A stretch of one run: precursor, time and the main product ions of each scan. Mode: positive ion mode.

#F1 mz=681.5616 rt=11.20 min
283.2635/6 | 284.2659/6 | 285.2670/2 | 337.1043/15 | 338.1052/5 | 361.2423/2 | 362.2415/1 | 365.1343/36 | 366.1373/10 | 367.1382/2 | 401.2292/2 | 678.5330/4 | 678.5818/2 | 679.5460/25 | 681.5625/100

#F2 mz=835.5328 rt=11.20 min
309.2736/8 | 365.1338/67 | 366.1361/16 | 367.1382/4 | 493.3843/100 | 494.3881/28 | 495.3957/6

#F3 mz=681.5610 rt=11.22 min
283.2591/5 | 284.2626/3 | 285.2660/4 | 337.1014/20 | 338.1084/4 | 365.1340/37 | 366.1353/9 | 399.2132/2 | 401.2279/2 | 678.5304/5 | 679.5480/25 | 681.5610/100

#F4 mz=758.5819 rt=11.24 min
85.0977/12 | 175.1296/12 | 177.1585/11 | 195.1247/14 | 205.1062/10 | 233.2189/18 | 259.0327/10 | 262.2461/29 | 323.2590/32 | 325.2777/13 | 395.3666/14 | 405.2049/12 | 445.2299/14 | 496.8484/11 | 505.3295/11 | 586.3698/10 | 623.4505/12 | 755.5503/26 | 755.6259/18 | 756.5367/28 | 756.5972/17 | 758.5861/100

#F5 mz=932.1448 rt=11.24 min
117.0865/20 | 157.1180/10 | 175.1300/18 | 186.1203/28 | 206.1367/9 | 215.1422/19 | 233.1720/12 | 244.1618/17 | 273.1827/21 | 302.2046/20 | 302.7078/9 | 389.2585/10 | 447.2926/9 | 563.3732/11 | 621.4202/17 | 679.4593/13 | 737.5031/15 | 795.5366/9 | 929.1645/45 | 929.6679/63 | 930.1698/34 | 932.1435/100

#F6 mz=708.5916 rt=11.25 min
227.1969/100 | 228.2005/17 | 283.2591/5 | 365.1338/31 | 366.1365/6 | 708.5839/70

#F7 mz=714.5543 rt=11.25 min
126.1454/4 | 228.1965/4 | 263.2013/4 | 299.1469/4 | 305.1377/4 | 307.2602/8 | 323.2583/19 | 343.2350/4 | 399.2379/4 | 405.2569/4 | 431.2357/6 | 431.2744/7 | 443.3490/4 | 527.3964/4 | 531.3970/4 | 692.6455/4 | 711.5115/8 | 711.5418/7 | 711.5884/5 | 712.5294/5 | 712.5817/7 | 714.5562/100

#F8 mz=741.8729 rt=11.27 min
117.0872/82 | 157.1182/37 | 175.1299/100 | 186.1222/49 | 195.1458/28 | 215.1420/39 | 233.1728/70 | 291.2134/24 | 302.2058/21 | 309.2778/51 | 349.2542/23 | 389.2484/43 | 409.2673/26 | 447.2920/73 | 467.3070/33 | 496.3213/24 | 505.3331/57 | 563.3775/46 | 621.4204/47 | 679.4580/42 | 737.4993/60 | 739.5995/37

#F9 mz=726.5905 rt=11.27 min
101.0577/3 | 105.0635/3 | 108.0781/3 | 109.0873/3 | 123.1511/3 | 146.1151/3 | 158.9612/3 | 207.1342/3 | 262.2483/9 | 263.2437/3 | 283.2620/4 | 284.2637/7 | 305.1858/3 | 329.2018/3 | 337.0972/4 | 443.3051/3 | 573.4456/4 | 599.4641/4 | 603.6645/3 | 723.5713/21 | 724.5740/19 | 726.5920/100

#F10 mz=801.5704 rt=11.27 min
99.0772/32 | 115.0688/27 | 117.0876/76 | 157.1203/67 | 175.1312/100 | 215.1443/48 | 233.1712/61 | 273.1846/47 | 291.2218/26 | 349.2553/35 | 389.2461/38 | 438.2814/28 | 505.3323/38 | 563.3738/29 | 621.4233/53 | 679.4651/44 | 680.4725/29 | 737.5079/56 | 795.5297/33 | 797.6377/26 | 798.6511/28 | 799.5906/60

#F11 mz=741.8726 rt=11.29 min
101.0924/21 | 115.0713/28 | 117.0860/52 | 157.1179/58 | 175.1290/66 | 186.1219/29 | 215.1427/22 | 233.1718/100 | 291.2160/43 | 302.2024/21 | 309.2758/27 | 331.2254/21 | 389.2506/33 | 409.2625/21 | 438.2810/29 | 447.2888/48 | 505.3341/51 | 563.3762/35 | 621.4156/34 | 679.4614/38 | 737.5048/38 | 739.5903/52

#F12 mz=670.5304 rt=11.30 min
93.0658/5 | 228.1991/5 | 307.2625/11 | 323.2549/12 | 324.2623/6 | 325.1961/13 | 365.1333/16 | 366.1354/5 | 383.2127/9 | 385.2310/8 | 387.2084/8 | 387.2500/21 | 388.2451/6 | 389.2558/8 | 599.4629/9 | 631.4211/6 | 648.1053/6 | 667.4998/10 | 667.5486/14 | 668.4954/7 | 668.5679/6 | 670.5311/100

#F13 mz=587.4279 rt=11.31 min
151.1439/6 | 173.0843/7 | 211.1192/7 | 266.9171/7 | 275.1071/7 | 275.1573/17 | 283.0938/9 | 283.2590/100 | 284.2589/29 | 285.2593/6 | 287.2299/8 | 289.1825/8 | 291.1961/7 | 301.2810/9 | 303.1885/19 | 305.1772/8 | 329.2232/8 | 331.2462/8 | 333.2092/18 | 398.3685/7 | 585.4604/7 | 587.4270/58

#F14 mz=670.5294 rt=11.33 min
181.1136/3 | 183.1504/3 | 255.2365/3 | 283.2625/5 | 295.1933/3 | 307.2585/9 | 323.2509/9 | 325.1932/9 | 365.1331/13 | 383.2184/7 | 385.2288/7 | 387.2463/19 | 395.3613/4 | 599.4664/6 | 639.3851/3 | 667.4855/4 | 667.5333/4 | 667.5732/7 | 668.4960/4 | 668.5711/5 | 668.6252/4 | 670.5276/100

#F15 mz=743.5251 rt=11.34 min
99.0752/15 | 117.0860/25 | 157.1207/17 | 175.1291/61 | 186.1205/22 | 195.1457/12 | 215.1397/17 | 233.1737/34 | 244.1602/16 | 273.1829/20 | 291.2111/17 | 309.2765/100 | 389.2511/12 | 438.2894/13 | 438.7921/12 | 447.2914/26 | 467.3076/13 | 505.3322/26 | 563.3758/27 | 621.4154/23 | 679.4600/13 | 737.5018/20

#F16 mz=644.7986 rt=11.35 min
87.0402/19 | 117.0877/100 | 157.1180/28 | 175.1279/59 | 186.1192/25 | 187.1248/20 | 233.1727/40 | 291.2179/26 | 337.0978/18 | 389.2512/32 | 409.2664/18 | 438.2829/23 | 445.2682/24 | 447.2934/27 | 468.3063/21 | 496.3325/27 | 505.3352/48 | 561.3509/21 | 563.3757/39 | 621.4203/34 | 642.4983/19 | 642.5740/23

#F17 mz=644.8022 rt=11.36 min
115.0707/35 | 117.0885/41 | 157.1201/42 | 175.1277/100 | 186.1208/34 | 215.1362/29 | 233.0726/33 | 233.1739/91 | 234.1772/23 | 273.1865/45 | 291.2142/47 | 331.2049/29 | 389.2525/47 | 438.7829/30 | 447.2918/91 | 467.3112/28 | 505.3338/84 | 561.3591/25 | 563.3735/51 | 621.4203/50 | 641.5419/28 | 642.5513/28

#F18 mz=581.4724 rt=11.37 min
113.0916/3 | 135.1141/3 | 157.1029/4 | 167.1058/5 | 185.1322/4 | 195.1660/3 | 200.1533/3 | 267.1505/8 | 309.2872/4 | 314.8221/3 | 321.2405/4 | 329.1996/3 | 337.1017/4 | 365.1317/6 | 517.3606/3 | 523.4206/9 | 578.4865/3 | 578.6466/3 | 579.4412/6 | 579.4622/8 | 579.6556/3 | 581.4719/100

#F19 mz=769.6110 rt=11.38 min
87.0411/6 | 231.1465/8 | 255.2318/6 | 259.1972/7 | 284.2608/6 | 285.2612/9 | 309.2774/8 | 389.2531/6 | 395.4010/6 | 423.3485/7 | 444.3879/6 | 455.2408/6 | 485.2917/11 | 487.3029/17 | 744.3827/7 | 745.1579/7 | 765.5943/7 | 766.5812/10 | 766.6351/17 | 767.5466/15 | 767.6041/44 | 769.6110/100

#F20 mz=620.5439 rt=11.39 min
227.1973/100 | 228.2016/17 | 307.1851/9 | 319.1943/4

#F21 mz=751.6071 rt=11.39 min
101.1032/2 | 113.0550/2 | 157.1174/2 | 193.1505/3 | 227.1992/7 | 262.2506/4 | 273.1496/2 | 309.2803/10 | 310.2773/8 | 311.2908/8 | 312.3004/2 | 447.3806/2 | 471.3490/2 | 747.5839/3 | 747.6646/3 | 748.5248/2 | 748.5923/2 | 748.6578/3 | 749.5898/5 | 749.6520/3 | 749.9470/2 | 751.6054/100

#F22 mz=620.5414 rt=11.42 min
227.1976/100 | 228.2025/12 | 307.1815/6

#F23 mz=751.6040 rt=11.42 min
117.0910/3 | 125.0933/2 | 173.1306/4 | 189.1291/3 | 227.1956/9 | 228.2046/4 | 251.1990/2 | 269.2485/4 | 283.1733/3 | 309.2752/8 | 310.2832/10 | 311.2858/7 | 411.2823/3 | 453.3306/3 | 469.3042/5 | 471.3033/3 | 545.3846/4 | 748.5894/4 | 749.5521/3 | 749.5993/3 | 749.6422/5 | 751.6039/100

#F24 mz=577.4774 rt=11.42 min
95.0792/7 | 97.0589/4 | 133.1005/5 | 139.0671/4 | 183.0980/17 | 215.1401/5 | 227.1972/100 | 228.2017/18 | 234.1285/4 | 259.1728/4 | 261.1091/4 | 263.1560/6 | 269.2529/5 | 291.1940/5 | 319.2202/16 | 321.2393/24 | 337.1024/16 | 365.1372/19 | 575.4096/12 | 575.4597/27 | 577.4747/59

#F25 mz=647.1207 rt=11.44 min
115.0709/29 | 117.0861/40 | 157.1199/17 | 175.1287/58 | 186.1210/31 | 233.1722/33 | 234.1750/12 | 244.1656/14 | 273.1836/13 | 291.2150/15 | 331.2083/19 | 337.1017/100 | 389.2482/43 | 409.2693/15 | 429.2824/16 | 447.2917/48 | 503.3099/14 | 505.3308/43 | 506.3333/20 | 563.3752/44 | 564.3752/14 | 621.4144/39

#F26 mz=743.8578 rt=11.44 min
115.0712/17 | 157.1202/25 | 175.1274/38 | 186.1196/33 | 215.1417/19 | 233.1713/64 | 302.2079/16 | 309.2755/100 | 313.1924/19 | 389.2468/25 | 447.2929/38 | 467.3096/27 | 505.3347/29 | 563.3769/31 | 603.3977/15 | 621.4200/29 | 676.5779/20 | 679.4548/35 | 737.4995/25 | 738.5019/30 | 741.5285/25 | 741.5752/33

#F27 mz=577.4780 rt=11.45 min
227.1988/100 | 228.1983/18 | 255.2256/6 | 261.1075/8 | 265.2538/5 | 277.1707/5 | 319.2196/22 | 320.2562/5 | 321.2438/7 | 337.0991/5 | 338.1056/8 | 365.1320/29 | 575.4026/12 | 575.4653/38 | 577.4721/29

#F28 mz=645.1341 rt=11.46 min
115.0728/27 | 117.0869/83 | 157.1194/42 | 175.1279/77 | 186.1209/55 | 215.1419/23 | 233.1716/86 | 244.1647/29 | 273.1862/23 | 291.2134/33 | 302.2047/23 | 313.1944/25 | 331.2090/33 | 380.2427/33 | 389.2477/74 | 438.2845/39 | 447.2903/100 | 505.3335/86 | 506.3307/26 | 563.3740/66 | 621.4144/69 | 643.4714/27

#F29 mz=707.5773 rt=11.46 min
147.1069/2 | 151.1095/2 | 173.1273/2 | 177.1086/2 | 227.1970/21 | 228.1992/3 | 231.1345/2 | 237.1463/2 | 309.2747/6 | 310.2837/5 | 311.2902/10 | 365.1332/36 | 366.1383/9 | 367.1418/3 | 471.3763/1 | 704.4961/2 | 705.4576/1 | 705.5473/2 | 707.5763/100

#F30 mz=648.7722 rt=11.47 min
117.0878/5 | 157.1192/5 | 175.1297/7 | 186.1201/8 | 215.1451/5 | 233.1725/5 | 313.1969/4 | 331.2085/5 | 337.1023/100 | 338.1057/14 | 389.2486/10 | 409.2667/4 | 438.2860/5 | 447.2920/11 | 467.3104/5 | 505.3310/8 | 563.3722/8 | 621.4175/9 | 648.7766/16

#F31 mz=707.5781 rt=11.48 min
227.1974/13 | 228.1983/3 | 283.2605/2 | 309.2748/7 | 310.2792/9 | 311.2925/10 | 312.2931/2 | 365.1335/48 | 366.1376/7 | 367.1407/2 | 643.4593/2 | 705.5560/3 | 707.5774/100

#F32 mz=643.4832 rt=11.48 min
99.0749/21 | 115.0720/34 | 117.0873/83 | 157.1199/43 | 175.1290/72 | 186.1191/40 | 233.1726/83 | 244.1665/28 | 273.1826/26 | 291.2159/53 | 389.2478/74 | 438.2856/21 | 447.2947/90 | 467.3053/21 | 505.3322/100 | 563.3705/57 | 564.3753/37 | 621.4147/80 | 622.4229/25 | 641.4684/26 | 641.5500/44 | 643.4807/52

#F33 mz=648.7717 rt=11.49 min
117.0874/10 | 175.1285/5 | 186.1221/7 | 233.1718/9 | 244.1615/6 | 337.1019/100 | 338.1051/16 | 380.2425/5 | 389.2461/15 | 409.2651/10 | 438.2865/12 | 438.7855/6 | 447.2925/14 | 448.2932/5 | 467.3056/6 | 496.8308/4 | 505.3344/12 | 563.3768/9 | 564.3770/5 | 621.4205/12 | 622.4213/7 | 648.7717/26

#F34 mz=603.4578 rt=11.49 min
95.0801/7 | 107.0809/6 | 187.1017/5 | 187.1306/5 | 227.1994/8 | 255.2331/10 | 261.1043/11 | 287.1924/7 | 291.1512/9 | 305.1696/9 | 317.1680/14 | 319.1833/100 | 320.1891/17 | 321.2375/7 | 337.1064/6 | 345.2274/7 | 346.2062/5 | 365.1312/15 | 366.1406/10 | 600.5037/6 | 601.4827/27 | 603.4567/55

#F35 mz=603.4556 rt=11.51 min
107.0833/5 | 111.1130/5 | 227.1969/12 | 243.0966/7 | 243.1284/7 | 255.1424/6 | 255.2272/14 | 291.1849/5 | 301.1682/6 | 302.1711/5 | 303.1859/5 | 317.1702/16 | 319.1854/100 | 320.1904/26 | 333.1953/5 | 347.2130/10 | 365.1350/35 | 397.3717/5 | 496.2605/5 | 533.4182/5 | 601.4800/14 | 603.4587/45

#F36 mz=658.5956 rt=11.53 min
309.2756/100 | 310.2779/22 | 311.2904/12

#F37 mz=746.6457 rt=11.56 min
117.0883/7 | 121.0948/6 | 177.1082/6 | 264.2634/7 | 309.2757/100 | 310.2768/27 | 337.0981/8 | 351.2188/7 | 380.2344/7 | 389.2450/9 | 409.7650/9 | 525.3448/16 | 554.3734/6 | 563.3829/8 | 583.4009/10 | 621.4098/7 | 676.5792/29 | 677.5934/8 | 737.4906/7 | 743.5716/11 | 744.5511/9 | 744.8361/28

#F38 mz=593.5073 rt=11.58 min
111.0336/2 | 125.0529/1 | 137.0930/2 | 155.1054/2 | 161.1213/2 | 189.1276/2 | 198.0898/1 | 220.2133/2 | 241.2121/2 | 261.1872/2 | 283.2564/2 | 284.2559/2 | 286.2649/1 | 295.2010/2 | 301.2054/1 | 325.1993/1 | 405.3413/2 | 490.3523/1 | 590.4727/2 | 591.4465/5 | 591.4926/15 | 593.5099/100

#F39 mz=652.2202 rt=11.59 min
337.1010/100 | 338.1051/17 | 648.4348/6 | 648.7752/11 | 649.1087/6 | 649.4456/5

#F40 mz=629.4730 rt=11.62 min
283.2612/100 | 284.2673/9 | 317.1711/82 | 318.1755/17 | 346.2022/4 | 626.5039/29 | 627.5077/10 | 629.4728/23

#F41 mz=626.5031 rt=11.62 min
133.0990/6 | 139.1093/5 | 151.1093/10 | 165.0867/10 | 167.1054/15 | 183.0988/36 | 195.0971/18 | 213.1152/7 | 235.1721/8 | 259.1665/5 | 277.1778/14 | 295.1906/10 | 317.1695/93 | 318.1701/9 | 325.1896/5 | 343.2173/9 | 345.1997/12 | 365.1377/5 | 411.3607/5 | 623.4689/7 | 623.5142/5 | 626.5005/100

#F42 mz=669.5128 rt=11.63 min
228.1985/9 | 325.1993/24 | 343.2297/22 | 365.1337/47 | 366.1564/12 | 385.2343/40 | 386.2372/19 | 387.2478/16 | 388.2512/15 | 389.2194/9 | 599.4530/13 | 648.0997/13 | 648.4265/16 | 648.7561/10 | 648.8021/7 | 665.5734/13 | 666.5706/42 | 667.1173/8 | 667.4787/16 | 667.5573/24 | 667.7874/7 | 669.5215/100

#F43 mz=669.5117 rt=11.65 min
183.1032/8 | 195.1014/7 | 309.2721/8 | 325.1962/57 | 325.3104/7 | 326.2005/7 | 343.2184/13 | 365.1327/33 | 366.1449/8 | 383.2159/10 | 385.2309/58 | 387.2574/8 | 411.2807/10 | 543.4449/9 | 648.4434/19 | 649.1044/19 | 665.5555/14 | 666.5682/33 | 667.1140/8 | 667.4949/15 | 667.5529/28 | 669.5198/100

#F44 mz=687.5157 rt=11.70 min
97.0597/4 | 195.1195/5 | 222.1309/4 | 233.1448/5 | 239.1014/8 | 269.1347/4 | 298.2789/5 | 311.2939/7 | 361.2106/5 | 375.2507/6 | 401.2292/100 | 402.2296/27 | 403.2430/25 | 404.2630/5 | 445.3607/5 | 553.4005/4 | 563.3738/5 | 667.8154/6 | 684.5049/5 | 684.5550/7 | 685.4998/61 | 687.5142/28

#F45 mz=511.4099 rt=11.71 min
77.0369/5 | 93.0668/5 | 97.0623/7 | 105.0666/8 | 227.1380/100 | 228.1424/21 | 509.3916/5 | 511.4090/52

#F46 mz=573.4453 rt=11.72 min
227.1973/100 | 233.0817/8 | 233.1120/35 | 233.1422/4 | 234.1064/5 | 261.1024/12 | 261.1426/11 | 283.2687/6 | 284.2652/6 | 291.1915/8 | 311.2804/5 | 337.1029/19 | 365.1326/14 | 573.4513/20

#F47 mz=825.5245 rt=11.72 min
121.0995/6 | 159.1110/7 | 161.1278/8 | 184.1780/7 | 207.1367/7 | 211.2035/7 | 213.1613/8 | 227.1365/16 | 255.2268/69 | 256.2295/6 | 283.1627/9 | 283.2595/11 | 337.1011/100 | 338.1084/28 | 511.4124/61 | 512.4112/17 | 802.8796/6 | 804.2025/7 | 821.5659/7 | 821.6073/8 | 822.6277/9 | 823.6685/19

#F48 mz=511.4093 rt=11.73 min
175.1471/5 | 227.1358/100 | 228.1440/12 | 229.1444/7 | 273.9428/6 | 282.2831/4 | 307.2504/9 | 443.3353/6 | 493.2184/4 | 508.4741/5 | 511.4096/55

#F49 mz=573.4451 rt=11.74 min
227.1969/100 | 227.2304/4 | 228.1948/6 | 233.1125/20 | 234.1140/4 | 261.1068/11 | 261.1421/7 | 283.2596/11 | 291.1914/21 | 337.1028/24 | 365.1309/17 | 573.4449/30

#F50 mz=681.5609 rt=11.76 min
151.1076/5 | 243.0979/5 | 283.2621/5 | 337.1014/35 | 338.1053/9 | 365.1331/100 | 366.1383/22 | 401.2333/4 | 679.5497/9 | 681.5600/41

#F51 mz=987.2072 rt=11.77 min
99.0755/26 | 115.0712/41 | 117.0871/53 | 118.0900/28 | 157.1196/29 | 175.1286/100 | 215.1434/22 | 233.1734/43 | 273.1805/30 | 331.2227/28 | 349.2602/30 | 367.2625/19 | 407.2968/18 | 503.3089/29 | 679.4502/28 | 732.5559/20 | 983.6907/28 | 984.2422/21 | 984.7083/39 | 985.2278/31 | 985.6534/21 | 987.2166/90

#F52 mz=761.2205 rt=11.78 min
117.0870/85 | 157.1184/22 | 175.1300/100 | 186.1205/35 | 215.1589/38 | 233.1723/88 | 273.1885/46 | 291.2177/26 | 307.2632/25 | 309.2782/26 | 331.2291/26 | 409.2619/29 | 445.2338/60 | 447.2926/26 | 467.3084/34 | 505.3356/40 | 563.3787/59 | 621.4117/30 | 622.4195/24 | 679.4686/39 | 737.5002/39 | 759.5660/41

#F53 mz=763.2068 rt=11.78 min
115.0723/33 | 157.1163/55 | 175.1293/100 | 215.1528/41 | 233.1719/78 | 273.1902/53 | 291.2210/42 | 389.2506/69 | 409.2597/33 | 438.2939/43 | 445.2962/48 | 447.2960/52 | 496.3346/64 | 505.3311/79 | 525.3431/34 | 563.3754/85 | 621.4172/57 | 679.4675/64 | 692.5707/33 | 737.5079/46 | 761.5476/48 | 761.5808/51

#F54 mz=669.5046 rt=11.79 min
226.9546/11 | 261.1072/12 | 263.1140/10 | 281.1328/15 | 311.2916/10 | 325.1990/29 | 326.1914/11 | 365.1349/39 | 371.2429/16 | 385.2322/100 | 387.2576/21 | 441.3154/14 | 447.2925/14 | 505.3230/10 | 621.4303/16 | 666.5766/41 | 666.7916/14 | 667.1016/19 | 667.4559/68 | 667.5743/23 | 667.7834/51 | 669.4979/52

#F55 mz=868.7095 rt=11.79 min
93.0647/15 | 135.0795/13 | 183.2059/16 | 189.1624/9 | 191.1412/11 | 255.2297/100 | 256.2374/23 | 258.1621/11 | 299.2579/9 | 457.3683/9 | 529.4115/12 | 586.3649/10 | 603.4072/11 | 658.5564/9 | 669.4907/12 | 799.6250/10 | 864.6611/11 | 865.6851/27 | 866.6287/15 | 866.6796/54 | 866.7375/21 | 868.7091/63

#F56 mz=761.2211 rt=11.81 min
115.0717/37 | 117.0876/100 | 157.1189/37 | 175.1291/90 | 186.1273/23 | 233.1719/91 | 273.1854/42 | 291.2198/23 | 305.8648/21 | 389.2623/33 | 445.2305/26 | 447.2946/42 | 505.3385/35 | 525.3412/25 | 554.8737/23 | 563.3821/50 | 622.4397/25 | 679.4542/37 | 680.4645/21 | 737.4970/27 | 758.5869/22 | 759.5750/39

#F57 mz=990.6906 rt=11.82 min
115.0720/14 | 117.0897/40 | 157.1205/17 | 175.1331/19 | 186.1207/13 | 215.1455/12 | 233.1692/24 | 273.1838/17 | 447.3157/12 | 505.3135/12 | 563.3867/15 | 564.3790/15 | 621.4189/15 | 680.4550/12 | 795.5464/17 | 853.5957/20 | 986.7081/16 | 987.2025/56 | 987.7060/100 | 988.2090/51 | 988.6956/53 | 990.7024/70

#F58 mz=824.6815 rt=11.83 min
123.1111/5 | 133.1013/5 | 177.1118/8 | 255.2297/100 | 256.2327/16 | 283.2599/13 | 284.2572/5 | 297.2754/11 | 299.2592/6 | 325.2710/7 | 337.1119/10 | 372.7844/5 | 460.2370/5 | 507.3988/6 | 511.4094/5 | 521.3414/6 | 569.4511/6 | 739.5200/5 | 821.5756/7 | 821.6388/6 | 822.2249/7 | 822.5704/8

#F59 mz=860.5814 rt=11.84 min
95.0774/7 | 139.1069/7 | 146.1056/6 | 157.1192/18 | 165.0939/7 | 195.1416/7 | 325.2736/8 | 365.1256/9 | 379.2376/6 | 426.3755/6 | 525.3513/7 | 653.5021/7 | 680.6229/12 | 790.6706/6 | 792.5902/100 | 793.5936/63 | 794.5850/20 | 803.2049/6 | 856.6568/8 | 857.6375/16 | 858.7113/12 | 860.5928/11

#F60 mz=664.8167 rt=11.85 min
117.0846/86 | 157.0964/25 | 157.1179/52 | 175.1303/92 | 186.1180/53 | 215.1442/29 | 233.1711/100 | 267.1560/35 | 273.1830/49 | 291.2137/61 | 325.1926/25 | 363.2435/28 | 365.1346/24 | 380.7484/24 | 389.2494/46 | 438.2840/36 | 447.2912/83 | 496.3214/31 | 505.3315/55 | 561.3552/37 | 563.3758/53 | 621.4199/76

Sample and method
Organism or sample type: Homo sapiens
Mass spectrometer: maXis
Study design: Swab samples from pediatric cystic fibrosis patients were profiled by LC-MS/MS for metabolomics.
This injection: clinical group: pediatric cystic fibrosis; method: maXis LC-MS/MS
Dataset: Pediatric CF samples
MassIVE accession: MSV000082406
